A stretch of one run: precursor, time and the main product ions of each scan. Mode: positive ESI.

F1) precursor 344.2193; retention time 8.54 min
strong (>30%): 199.144
medium (5-30%): 72.081 100.076 141.102 200.147 227.140 344.221
weak (<5%): 82.065

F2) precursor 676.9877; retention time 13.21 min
strong (>30%): 348.990 350.987
medium (5-30%): 272.983 274.979 349.993 351.991 352.985
weak (<5%): 139.015

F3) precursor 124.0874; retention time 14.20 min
strong (>30%): 124.087
medium (5-30%): 122.096

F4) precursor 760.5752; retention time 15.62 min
strong (>30%): 184.074
medium (5-30%): 86.096 125.000 185.077 760.582

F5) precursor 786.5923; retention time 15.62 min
strong (>30%): 184.074
medium (5-30%): 86.096 125.000 185.077 786.599
weak (<5%): 71.073

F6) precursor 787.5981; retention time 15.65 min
strong (>30%): 184.074
medium (5-30%): 86.096 125.000
weak (<5%): 104.108 166.063 185.078 787.604

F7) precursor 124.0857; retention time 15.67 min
strong (>30%): 124.087
medium (5-30%): 83.061 122.096

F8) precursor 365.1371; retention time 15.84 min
strong (>30%): 365.137
medium (5-30%): 243.100
weak (<5%): 115.037

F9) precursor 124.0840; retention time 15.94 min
strong (>30%): 124.087
medium (5-30%): 83.060 122.097
weak (<5%): 84.959

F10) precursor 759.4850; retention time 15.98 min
strong (>30%): 184.074 759.488
medium (5-30%): 86.096 125.000 185.077
weak (<5%): 98.985

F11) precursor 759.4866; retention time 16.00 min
strong (>30%): 184.073
medium (5-30%): 86.096 125.000 759.485
weak (<5%): 185.077

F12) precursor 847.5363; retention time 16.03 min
strong (>30%): 847.537

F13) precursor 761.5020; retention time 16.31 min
strong (>30%): 184.074 761.502
medium (5-30%): 86.096 125.000 185.078
weak (<5%): 301.144

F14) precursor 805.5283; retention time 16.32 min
strong (>30%): 805.528
weak (<5%): 749.510 803.507

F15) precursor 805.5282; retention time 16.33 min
strong (>30%): 805.528
weak (<5%): 749.510 803.503

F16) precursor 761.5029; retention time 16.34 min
strong (>30%): 184.074 761.503
medium (5-30%): 86.096 125.000 185.077
weak (<5%): 104.107 301.140

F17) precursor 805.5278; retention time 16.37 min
strong (>30%): 805.528
medium (5-30%): 625.515 749.509
weak (<5%): 86.096

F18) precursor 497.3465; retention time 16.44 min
strong (>30%): 497.346

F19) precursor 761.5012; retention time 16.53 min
strong (>30%): 184.073 761.499
medium (5-30%): 86.096 125.000 185.077
weak (<5%): 60.081 98.984

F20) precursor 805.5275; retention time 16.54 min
strong (>30%): 805.527
weak (<5%): 133.085 625.512 749.509 803.503

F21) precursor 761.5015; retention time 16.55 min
strong (>30%): 184.073 761.501
medium (5-30%): 86.096 125.000
weak (<5%): 60.080 104.107 185.077 307.265 759.475

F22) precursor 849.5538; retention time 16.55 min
strong (>30%): 849.554
weak (<5%): 847.530

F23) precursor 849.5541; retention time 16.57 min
strong (>30%): 849.553

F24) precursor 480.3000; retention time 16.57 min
strong (>30%): 480.298
medium (5-30%): 307.264 478.283 478.784

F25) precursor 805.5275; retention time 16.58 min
strong (>30%): 805.528
weak (<5%): 307.264 625.518 749.508

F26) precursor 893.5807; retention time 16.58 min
strong (>30%): 893.581
weak (<5%): 891.556

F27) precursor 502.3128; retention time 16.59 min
strong (>30%): 502.311
medium (5-30%): 307.264 500.296 500.798

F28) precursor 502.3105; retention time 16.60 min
strong (>30%): 502.311
medium (5-30%): 307.263 500.297 500.799
weak (<5%): 95.086

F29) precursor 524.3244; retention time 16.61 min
strong (>30%): 524.323
medium (5-30%): 307.265 522.308 522.809

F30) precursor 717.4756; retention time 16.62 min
strong (>30%): 717.477
weak (<5%): 307.264

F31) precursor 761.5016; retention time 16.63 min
strong (>30%): 184.074 761.503
medium (5-30%): 86.096 125.000 185.076
weak (<5%): 98.984 104.107 307.263

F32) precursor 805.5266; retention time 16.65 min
strong (>30%): 805.527
weak (<5%): 307.263 749.507

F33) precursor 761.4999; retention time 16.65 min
strong (>30%): 184.074 761.501
medium (5-30%): 86.096 125.000
weak (<5%): 60.080 104.107 185.077 186.078 307.262

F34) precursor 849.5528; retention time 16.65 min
strong (>30%): 849.554
weak (<5%): 551.302

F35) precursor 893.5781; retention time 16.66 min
strong (>30%): 893.579

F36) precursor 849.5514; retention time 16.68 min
strong (>30%): 849.552
weak (<5%): 307.261 623.324

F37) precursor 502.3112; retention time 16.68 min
strong (>30%): 502.310
weak (<5%): 133.085 166.090 307.262 308.265

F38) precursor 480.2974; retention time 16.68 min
strong (>30%): 480.297
weak (<5%): 67.054 307.263

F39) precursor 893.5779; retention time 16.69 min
strong (>30%): 893.579

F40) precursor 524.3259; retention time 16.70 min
strong (>30%): 524.323
medium (5-30%): 307.263

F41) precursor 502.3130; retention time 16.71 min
strong (>30%): 502.310
weak (<5%): 307.263

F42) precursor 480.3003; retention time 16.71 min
strong (>30%): 480.297
medium (5-30%): 307.263
weak (<5%): 478.322

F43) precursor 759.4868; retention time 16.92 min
strong (>30%): 184.073
medium (5-30%): 86.096 125.000 759.486
weak (<5%): 71.073 98.984 104.107 185.077

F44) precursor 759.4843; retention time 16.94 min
strong (>30%): 184.073 759.486
medium (5-30%): 86.096 125.000
weak (<5%): 60.081 71.073 166.063 185.077

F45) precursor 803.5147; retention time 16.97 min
strong (>30%): 803.513

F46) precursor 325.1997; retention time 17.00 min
strong (>30%): 325.201

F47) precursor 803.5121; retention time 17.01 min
strong (>30%): 803.515

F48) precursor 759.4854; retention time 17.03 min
strong (>30%): 184.074
medium (5-30%): 86.096 125.000 185.078 759.487
weak (<5%): 60.081 71.073 98.984 104.107 166.064

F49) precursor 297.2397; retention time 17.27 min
strong (>30%): 297.240
medium (5-30%): 74.096

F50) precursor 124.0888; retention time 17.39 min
strong (>30%): 124.087
medium (5-30%): 83.061 122.097

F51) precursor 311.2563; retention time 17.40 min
strong (>30%): 311.257
weak (<5%): 311.218

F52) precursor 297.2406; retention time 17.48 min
strong (>30%): 297.241

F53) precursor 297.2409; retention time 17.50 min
strong (>30%): 297.241
weak (<5%): 74.096

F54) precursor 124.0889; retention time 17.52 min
strong (>30%): 124.087
medium (5-30%): 122.097
weak (<5%): 83.060

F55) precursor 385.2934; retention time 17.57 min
strong (>30%): 385.294
medium (5-30%): 385.180

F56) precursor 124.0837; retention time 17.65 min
strong (>30%): 124.087
medium (5-30%): 122.097
weak (<5%): 83.061

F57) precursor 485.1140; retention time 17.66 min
strong (>30%): 485.114

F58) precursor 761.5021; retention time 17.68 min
strong (>30%): 184.074
medium (5-30%): 86.097 125.000 185.077 761.502
weak (<5%): 60.081 71.073 98.985 104.107 186.079 759.482

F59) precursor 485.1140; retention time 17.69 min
strong (>30%): 485.113

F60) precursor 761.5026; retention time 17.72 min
strong (>30%): 184.074 761.503
medium (5-30%): 86.096 125.000 185.077
weak (<5%): 87.100 98.984 104.106 186.079

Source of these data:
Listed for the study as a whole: Alphaproteobacteria, Gammaproteobacteria, Epsilonproteobacteria, Rubrobacteridae
Acquired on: maXis
Study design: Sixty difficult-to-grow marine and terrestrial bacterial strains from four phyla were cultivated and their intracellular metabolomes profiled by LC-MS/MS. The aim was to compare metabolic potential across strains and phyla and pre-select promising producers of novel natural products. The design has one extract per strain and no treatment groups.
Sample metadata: extract: acetone extract of biomass; material: bacterial cells; method: C18 reversed phase, positive ESI, maXis QToF
Data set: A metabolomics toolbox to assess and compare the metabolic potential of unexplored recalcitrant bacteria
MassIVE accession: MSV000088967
